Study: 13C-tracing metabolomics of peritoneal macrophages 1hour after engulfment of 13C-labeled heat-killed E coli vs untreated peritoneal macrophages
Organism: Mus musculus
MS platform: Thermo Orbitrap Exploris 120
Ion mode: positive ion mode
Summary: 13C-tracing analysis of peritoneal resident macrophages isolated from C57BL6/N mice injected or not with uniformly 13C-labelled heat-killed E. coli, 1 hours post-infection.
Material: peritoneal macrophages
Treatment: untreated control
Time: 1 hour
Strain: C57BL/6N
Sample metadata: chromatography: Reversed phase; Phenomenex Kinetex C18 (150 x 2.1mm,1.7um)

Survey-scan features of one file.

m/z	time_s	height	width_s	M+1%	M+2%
118.528	1	1.8e5	12	-	-
100.510	2	9.6e5	7	-	-
159.969	3	4.9e5	30	-	-
202.078	3	1.1e6	4	-	-
154.990	3	4.0e5	31	-	-
131.974	3	2.5e5	29	-	-
89.008	4	2.0e5	33	-	-
110.522	4	9.0e4	5	-	-
83.038	6	1.1e5	5	-	-
91.028	6	2.3e5	9	-	-
111.522	6	1.2e5	32	-	-
79.018	7	1.0e6	5	-	-
202.078	7	9.9e5	3	-	-
83.038	7	1.1e5	4	-	-
81.521	8	1.2e6	1	-	-
186.956	9	5.3e5	9	-	-
182.985	9	6.3e5	18	6	-
101.012	9	6.2e4	3	-	-
202.078	10	9.9e5	2	-	-
101.509	10	1.5e5	32	-	-
117.960	11	7.4e4	33	-	-
100.510	12	9.7e5	8	-	-
110.522	12	6.5e4	2	-	-
202.078	13	1.0e6	5	-	-
83.038	13	1.2e5	5	-	-
284.911	13	5.6e4	25	-	-
149.956	13	8.4e4	22	-	-
101.012	13	5.6e4	4	-	-
110.522	14	6.2e4	3	-	-
81.521	14	1.2e6	3	-	-
101.011	15	5.7e4	5	-	-
82.537	16	1.2e6	3	-	-
303.884	17	7.3e4	25	-	-
83.038	17	1.3e5	6	-	-
186.956	17	7.4e5	9	-	-
202.078	19	1.0e6	5	-	-
100.510	19	8.8e5	15	-	-
282.910	19	8.2e4	24	-	-
110.522	20	7.2e4	3	-	-
98.014	21	4.5e5	18	-	-
111.020	22	1.2e6	4	-	-
83.038	22	1.3e5	5	-	-
79.018	24	9.9e5	6	-	-
110.522	24	6.7e4	2	-	-
202.078	24	9.9e5	7	-	-
156.966	25	1.5e5	27	-	-
110.522	25	7.1e4	5	-	-
90.009	26	7.1e4	8	-	-
186.956	26	8.2e5	13	-	-
111.020	26	1.1e6	3	-	-
128.951	28	8.1e4	29	-	-
159.965	28	7.9e4	26	-	-
79.018	28	1.0e6	6	-	-
148.977	28	2.6e5	30	-	-
199.988	29	2.8e5	30	-	-
90.009	29	7.4e4	5	-	-
202.078	30	9.7e5	1	-	-
236.939	30	1.5e5	28	-	-
182.985	30	5.5e5	8	-	-
114.972	30	1.4e5	30	-	-
202.078	31	9.5e5	2	-	-
254.949	31	9.3e4	26	-	-
201.008	31	8.0e4	26	-	-
110.522	31	6.2e4	4	-	-
176.972	31	6.3e5	30	-	-
171.993	31	3.3e5	30	-	-
204.967	31	1.1e5	27	-	-
130.967	31	2.2e5	27	-	-
83.038	31	1.2e5	7	-	-
70.013	32	6.4e5	29	-	-
90.009	32	7.6e4	2	-	-
205.438	32	4.8e5	3	31	-
200.766	32	9.5e4	2	-	-
94.545	32	1.7e5	2	-	-
243.922	33	2.2e5	2	-	-
225.911	33	2.2e5	2	-	-
266.938	33	1.6e5	2	-	-
79.519	33	1.6e5	1	-	-
100.024	33	1.5e5	1	-	-
74.032	33	3.6e5	1	-	-
307.653	33	2.7e5	2	-	-
72.009	33	1.2e5	2	-	-
93.034	33	1.0e5	2	-	-
103.552	33	9.5e4	2	-	-
103.561	33	5.8e4	1	-	-
110.009	33	1.2e6	2	9	13
97.992	33	1.0e6	2	-	-
95.044	33	9.0e5	2	-	-
255.944	33	8.7e5	2	-	-
235.000	33	3.8e5	2	-	-
104.542	33	3.4e5	2	-	-
250.960	33	2.1e5	2	19	-
81.014	33	2.1e5	2	-	-
102.533	33	1.8e5	1	-	-
250.939	33	1.6e5	2	-	-
71.529	33	1.5e5	2	-	-
111.043	33	1.4e5	2	-	-
260.924	33	1.4e5	2	-	-
171.006	33	1.4e5	2	-	-
102.970	33	1.3e5	2	-	-
271.916	33	1.3e5	2	-	-
94.521	33	1.3e5	2	-	-
250.612	33	1.2e5	2	-	-
265.903	33	1.1e5	2	-	-
92.024	33	1.1e5	2	-	-
144.992	33	1.0e5	2	-	-
227.945	33	8.6e4	2	-	-
80.016	33	7.9e4	1	-	-
198.940	33	7.9e4	2	-	-
100.529	33	7.2e4	2	-	-
138.511	33	7.1e4	1	-	-
123.040	33	1.2e6	1	10	11
84.960	33	1.1e6	2	-	-
239.967	33	1.0e6	2	14	15
102.536	33	8.3e5	2	-	-
257.977	33	7.4e5	2	14	16
102.553	33	6.5e5	2	-	-
79.520	33	6.3e5	1	-	-
99.034	33	6.2e5	2	-	-
74.531	33	5.7e5	2	-	-
91.025	33	5.5e5	1	-	-
232.928	33	5.0e5	2	-	-
74.032	33	4.9e5	1	-	-
242.000	33	4.4e5	2	20	25
184.986	33	4.2e5	11	-	-
100.025	33	3.9e5	2	-	-
91.524	33	3.9e5	2	-	-
185.023	33	3.7e5	2	-	-
162.007	33	3.7e5	2	-	-
90.028	33	3.6e5	2	-	-
169.046	33	3.3e5	2	-	-
216.951	33	3.0e5	2	-	-
214.917	33	2.8e5	2	-	-
273.955	33	2.7e5	2	-	-
129.020	33	2.7e5	2	-	-
141.051	33	2.6e5	2	-	-
234.961	33	2.4e5	1	-	-
74.034	33	2.3e5	1	-	-
139.018	33	2.3e5	2	-	-
104.031	33	2.1e5	2	-	-
72.028	33	2.1e5	2	-	-
82.014	33	2.1e5	2	-	-
146.030	33	2.1e5	2	-	-
95.061	33	2.0e5	2	-	-
84.038	33	2.0e5	2	-	-
186.981	33	1.9e5	34	-	-
136.008	33	1.8e5	2	-	-
280.993	33	1.7e5	2	-	-
184.028	33	1.5e5	2	-	-
111.549	33	1.3e5	2	-	-
140.962	33	1.2e5	1	-	-
118.035	33	1.2e5	2	-	-
134.992	33	1.1e5	2	-	-
127.003	33	1.1e5	2	-	-
147.990	33	1.0e5	2	-	-
325.965	33	1.0e5	1	-	-
147.516	33	1.0e5	2	-	-
168.051	33	1.0e5	1	-	-
211.984	33	9.0e4	2	-	-
323.932	33	9.0e4	2	-	-
96.553	33	8.8e4	2	-	-
100.030	33	8.0e4	2	-	-
103.053	33	7.6e4	2	-	-
67.510	33	7.3e4	2	-	-
101.025	33	6.1e4	2	-	-
341.942	33	5.9e4	2	-	-
111.039	34	1.0e6	2	-	-
94.546	34	8.2e5	2	-	-
152.036	34	5.9e5	2	10	-
91.543	34	5.3e5	2	-	-
94.547	34	4.8e5	2	-	-
100.033	34	3.3e5	2	-	-
102.571	34	3.1e5	1	-	-
70.514	34	2.9e5	2	-	-
129.979	34	2.6e5	2	-	-
265.016	34	2.3e5	2	-	-
101.528	34	1.8e5	2	-	-
97.534	34	1.4e5	2	-	-
122.547	34	1.2e5	2	-	-
117.576	34	1.2e5	1	-	-
119.547	34	1.2e5	2	-	-
116.002	34	1.2e5	2	-	-
253.011	34	1.1e5	2	-	-
132.077	34	9.8e4	2	-	-
109.579	34	9.4e4	1	-	-
244.947	34	9.2e4	2	-	-
143.002	34	9.0e4	2	-	-
103.055	34	8.9e4	1	-	-
91.528	34	8.6e4	2	-	-
267.013	34	7.4e4	2	-	-
234.145	34	7.3e4	1	-	-
95.546	34	7.3e4	1	-	-
92.541	34	7.0e4	1	-	-
129.139	34	6.8e4	4	-	-
100.042	34	6.4e4	2	-	-
204.134	34	3.7e5	1	-	-
129.576	34	1.4e5	1	-	-
213.577	34	1.1e5	1	-	-
218.150	34	1.1e5	1	-	-
122.058	34	1.0e5	2	-	-
